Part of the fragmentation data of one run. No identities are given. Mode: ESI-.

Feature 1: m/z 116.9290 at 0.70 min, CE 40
99.9261 <334> | 100.9259 <12> | 116.9289 <1000>

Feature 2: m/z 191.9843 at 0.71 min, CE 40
59.0141 <1000> | 90.9238 <21> | 91.9315 <17> | 99.0793 <13> | 100.0227 <12> | 107.9267 <79>

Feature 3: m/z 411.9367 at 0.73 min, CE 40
59.0141 <1000> | 159.0148 <79> | 172.9436 <86> | 190.9538 <109> | 235.9747 <554> | 325.1839 <93>

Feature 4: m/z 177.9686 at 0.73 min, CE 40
59.0140 <1000> | 90.9237 <33> | 91.9218 <15> | 91.9317 <27> | 107.9269 <11> | 150.9350 <11> | 151.9537 <23> | 177.9689 <26>

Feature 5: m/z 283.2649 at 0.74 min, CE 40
283.1737 <7> | 283.2650 <1000> | 283.3216 <6> | 283.3386 <12>

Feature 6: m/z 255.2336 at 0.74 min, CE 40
250.0095 <5> | 255.2337 <1000>

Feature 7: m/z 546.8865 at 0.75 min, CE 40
51.3807 <743> | 91.7442 <844> | 335.8335 <1000> | 403.7809 <993>

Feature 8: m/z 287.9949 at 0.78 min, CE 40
52.7684 <121> | 55.6507 <132> | 57.9902 <126> | 59.0141 <1000> | 61.8141 <134> | 63.1592 <137> | 72.1656 <122> | 79.8300 <136> | 134.0765 <151> | 139.3331 <139>

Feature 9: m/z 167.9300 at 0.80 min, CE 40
62.0640 <580> | 83.9800 <495> | 122.0489 <477> | 167.9304 <1000>

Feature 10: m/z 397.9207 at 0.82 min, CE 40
55.9366 <729> | 61.0709 <756> | 102.0056 <1000> | 129.0250 <744> | 129.9116 <913> | 202.1493 <796> | 227.1443 <772> | 254.1791 <794> | 265.7087 <716> | 376.6599 <752>

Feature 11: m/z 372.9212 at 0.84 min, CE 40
59.0140 <1000> | 60.0176 <126> | 75.9566 <121> | 80.9590 <107> | 115.9196 <122> | 128.1299 <121> | 157.8797 <108> | 236.9734 <235> | 266.8374 <114>

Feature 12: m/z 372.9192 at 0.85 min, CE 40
53.9177 <126> | 59.0141 <1000> | 193.9643 <141> | 236.9730 <230>

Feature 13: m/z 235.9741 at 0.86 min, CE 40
59.0140 <1000> | 60.0174 <19> | 191.9846 <79> | 208.9512 <27> | 235.9739 <48>

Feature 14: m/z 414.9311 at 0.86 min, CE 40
59.0140 <1000> | 63.9141 <540> | 300.2781 <620> | 393.4455 <731>

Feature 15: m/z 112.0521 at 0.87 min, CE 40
54.8844 <34> | 69.0095 <40> | 70.0512 <37> | 112.0519 <1000>

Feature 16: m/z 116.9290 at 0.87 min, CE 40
99.9262 <335> | 100.9263 <14> | 116.9289 <1000>

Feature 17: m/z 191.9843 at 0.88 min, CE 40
59.0141 <1000> | 90.9239 <24> | 91.9314 <16> | 107.9268 <66> | 125.9499 <14> | 147.9043 <15>

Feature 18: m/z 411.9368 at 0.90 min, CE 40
59.0140 <1000> | 210.0509 <111> | 234.9765 <232> | 235.9731 <553> | 302.3000 <130> | 320.8119 <124>

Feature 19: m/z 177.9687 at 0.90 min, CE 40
59.0140 <1000> | 90.9239 <46> | 91.9315 <25> | 107.9269 <14> | 131.9626 <10> | 151.9531 <21> | 177.9689 <23>

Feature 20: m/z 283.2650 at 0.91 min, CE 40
283.2650 <1000> | 283.3422 <12>

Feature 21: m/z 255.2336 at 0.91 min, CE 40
63.8079 <13> | 255.2337 <1000>

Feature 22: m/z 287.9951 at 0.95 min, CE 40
52.9015 <107> | 58.6470 <116> | 59.0140 <1000> | 235.6354 <138>

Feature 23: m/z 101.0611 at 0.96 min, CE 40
60.0451 <26> | 101.0611 <1000>

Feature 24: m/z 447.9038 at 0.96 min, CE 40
61.0201 <1000> | 88.9685 <762> | 297.2257 <901> | 306.0812 <948> | 361.2246 <887>

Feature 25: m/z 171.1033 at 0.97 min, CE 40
127.1134 <99> | 171.1031 <1000>

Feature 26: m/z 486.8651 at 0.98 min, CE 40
66.3397 <752> | 75.7542 <686> | 81.2220 <694> | 132.9445 <1000> | 220.3893 <722> | 381.8218 <836>

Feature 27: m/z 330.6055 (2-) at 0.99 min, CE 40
64.8116 <384> | 67.9663 <354> | 79.7975 <403> | 128.0359 <1000> | 128.6541 <400> | 169.4387 <384>

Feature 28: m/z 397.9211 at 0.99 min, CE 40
64.9948 <739> | 134.8339 <867> | 177.9686 <1000> | 222.2552 <689>

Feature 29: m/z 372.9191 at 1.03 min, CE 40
56.8319 <150> | 59.0140 <1000> | 74.2893 <135> | 86.6191 <141> | 112.3492 <128> | 169.5122 <140> | 236.9737 <214> | 245.8452 <150>

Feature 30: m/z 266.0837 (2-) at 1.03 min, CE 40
50.5690 <308> | 53.9285 <294> | 57.8317 <281> | 64.8642 <272> | 75.0743 <277> | 111.0853 <284> | 119.3720 <283> | 128.0356 <1000> | 128.2527 <263> | 130.2601 <291> | 137.1796 <244> | 137.6773 <336> | 158.4755 <299> | 302.2916 <541> | 312.4382 <261> | 313.0884 <292> | 346.5885 <290>

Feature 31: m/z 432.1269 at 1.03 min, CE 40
54.7308 <599> | 67.4585 <588> | 86.2686 <686> | 124.5418 <651> | 128.0351 <1000> | 129.9001 <622> | 394.4095 <723>

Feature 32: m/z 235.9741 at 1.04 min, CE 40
59.0140 <1000> | 60.0174 <17> | 191.9846 <83> | 208.9508 <32> | 235.9741 <51>

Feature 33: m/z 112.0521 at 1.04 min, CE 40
68.3647 <37> | 71.6259 <38> | 88.4885 <36> | 97.4682 <38> | 112.0520 <1000>

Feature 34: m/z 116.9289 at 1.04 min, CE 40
99.9261 <335> | 100.9264 <13> | 116.9288 <1000>

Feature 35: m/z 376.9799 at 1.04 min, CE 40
52.0728 <260> | 59.0141 <332> | 101.1260 <296> | 132.9224 <326> | 228.9794 <385> | 235.8719 <313> | 272.9699 <1000> | 302.2848 <606> | 353.2854 <285>

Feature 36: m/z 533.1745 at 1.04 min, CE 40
128.0354 <1000> | 142.8158 <499> | 240.2402 <521> | 513.0002 <608> | 519.2515 <627> | 533.1711 <647>

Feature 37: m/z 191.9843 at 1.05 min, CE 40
59.0140 <1000> | 90.9236 <32> | 95.0725 <17> | 100.9266 <18> | 107.9267 <65> | 149.9367 <20> | 153.9033 <17> | 174.9009 <20> | 187.8438 <16>

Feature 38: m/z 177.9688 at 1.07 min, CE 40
59.0140 <1000> | 90.9240 <43> | 91.9318 <26> | 151.9535 <27>

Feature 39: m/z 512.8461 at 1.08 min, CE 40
76.0096 <861> | 101.1368 <1000> | 129.9062 <944> | 188.7877 <965> | 445.0053 <972>

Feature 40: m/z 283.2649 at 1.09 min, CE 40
70.8155 <11> | 283.2650 <1000>

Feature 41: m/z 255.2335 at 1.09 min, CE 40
78.9592 <5> | 255.2336 <1000>

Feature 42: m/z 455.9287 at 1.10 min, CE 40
73.0669 <130> | 78.9591 <249> | 217.8590 <532> | 233.8544 <204> | 275.8638 <1000> | 276.3449 <140> | 293.8781 <558> | 302.3010 <201> | 323.8846 <178> | 335.8824 <151>

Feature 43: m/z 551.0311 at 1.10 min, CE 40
87.8639 <332> | 89.9259 <412> | 90.9337 <791> | 100.9422 <575> | 106.9286 <555> | 115.9282 <364> | 131.9238 <466> | 141.9689 <514> | 143.1852 <341> | 146.1464 <341> | 181.0445 <275> | 229.8060 <292> | 239.9933 <513> | 299.0293 <506> | 302.3108 <419> | 343.0200 <1000> | 359.0048 <481>

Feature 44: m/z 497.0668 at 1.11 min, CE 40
74.9346 <396> | 128.0363 <922> | 143.0465 <706> | 205.1813 <393> | 272.0904 <597> | 302.3006 <482> | 304.0603 <1000> | 392.8745 <653>

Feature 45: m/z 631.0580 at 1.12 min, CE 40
198.0161 <368> | 293.8781 <367> | 302.2868 <803> | 466.3268 <416> | 595.0362 <1000>

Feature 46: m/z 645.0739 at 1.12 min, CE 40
51.0274 <790> | 64.8390 <928> | 74.0436 <1000> | 83.6983 <919> | 101.1318 <904> | 156.2383 <866> | 209.4928 <929> | 212.3100 <897>

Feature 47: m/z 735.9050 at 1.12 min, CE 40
64.9932 <284> | 177.1792 <299> | 301.1887 <350> | 302.2857 <1000>

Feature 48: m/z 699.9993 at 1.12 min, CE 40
98.5789 <727> | 104.7532 <750> | 150.9786 <1000> | 184.8103 <905> | 189.6093 <734>

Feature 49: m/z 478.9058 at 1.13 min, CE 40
54.9072 <444> | 173.1909 <541> | 203.9568 <443> | 275.8373 <535> | 302.2940 <1000> | 374.8972 <825> | 416.9912 <512>

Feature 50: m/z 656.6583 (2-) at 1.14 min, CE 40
105.5949 <588> | 114.1771 <699> | 114.4878 <604> | 115.7514 <601> | 275.8641 <1000> | 980.0675 <603> | 1093.2549 <762>

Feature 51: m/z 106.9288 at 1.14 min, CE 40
83.8738 <162> | 89.9259 <1000> | 98.0179 <153>

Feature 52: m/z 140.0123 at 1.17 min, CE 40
59.0140 <39> | 78.9592 <1000> | 140.0123 <23>

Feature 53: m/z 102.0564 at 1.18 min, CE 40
84.0457 <16> | 102.0563 <1000>

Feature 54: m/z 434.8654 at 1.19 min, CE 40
64.9527 <50> | 78.9593 <1000> | 79.9577 <60> | 96.9698 <243> | 104.0600 <45> | 124.0077 <875> | 154.0139 <47> | 168.0279 <133> | 173.9673 <83> | 188.1930 <46> | 198.9179 <53> | 287.9869 <163> | 302.2740 <67> | 302.3065 <80> | 318.8789 <92> | 325.0699 <45> | 361.0032 <109> | 416.9718 <105>

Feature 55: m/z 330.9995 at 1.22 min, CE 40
59.0140 <33> | 78.9594 <49> | 79.9576 <93> | 96.9697 <17> | 100.0409 <24> | 102.0562 <32> | 123.9806 <11> | 124.0078 <1000> | 124.0295 <20> | 128.0359 <22> | 146.0462 <85> | 168.0286 <88> | 183.9635 <12> | 232.9036 <10> | 331.0024 <16>

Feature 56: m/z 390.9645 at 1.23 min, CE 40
78.9591 <56> | 79.9577 <72> | 92.9281 <33> | 96.9697 <31> | 100.0411 <35> | 124.0078 <1000> | 126.0038 <24> | 145.0616 <18> | 154.0128 <51> | 168.0287 <119> | 181.9666 <29> | 183.9632 <31> | 184.0018 <38> | 227.9449 <55> | 227.9839 <24> | 243.9671 <68> | 271.0051 <117> | 302.2809 <33>

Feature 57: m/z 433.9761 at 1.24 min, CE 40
78.9591 <48> | 79.9576 <66> | 87.0090 <39> | 124.0077 <1000> | 145.0619 <23> | 210.8233 <18> | 241.2293 <21> | 271.0056 <198>

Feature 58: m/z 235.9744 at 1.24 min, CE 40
59.0140 <101> | 79.9576 <97> | 89.0247 <29> | 123.9847 <15> | 124.0077 <1000> | 154.0127 <19>

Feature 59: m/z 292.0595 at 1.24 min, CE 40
79.9576 <99> | 123.9805 <14> | 124.0077 <1000> | 124.0292 <16> | 127.0520 <14> | 145.0623 <69> | 292.0591 <38>

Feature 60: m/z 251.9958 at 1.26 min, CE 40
78.9593 <24> | 79.9576 <101> | 89.0247 <64> | 123.9846 <14> | 124.0077 <1000> | 140.0126 <17> | 154.0127 <52> | 168.0285 <11>

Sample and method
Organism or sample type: Mus musculus
Acquired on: Thermo Q Exactive HF hybrid Orbitrap
Study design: Metabolomics of the anterior cingulate cortex of two autism mouse models (Shank3b knockout and FMR1 knockout) compared with their wild-type controls. The design has four mice per genotype plus pooled QC runs.
Genotype: FMR1 knockout
Material: anterior cingulate cortex
Sample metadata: treatment: KO; chromatography: Reversed phase; Thermo Hypersil GOLD aQ (100 x 2.1mm,1.9um); sample source: Anterior Cingulate Cortex
Dataset: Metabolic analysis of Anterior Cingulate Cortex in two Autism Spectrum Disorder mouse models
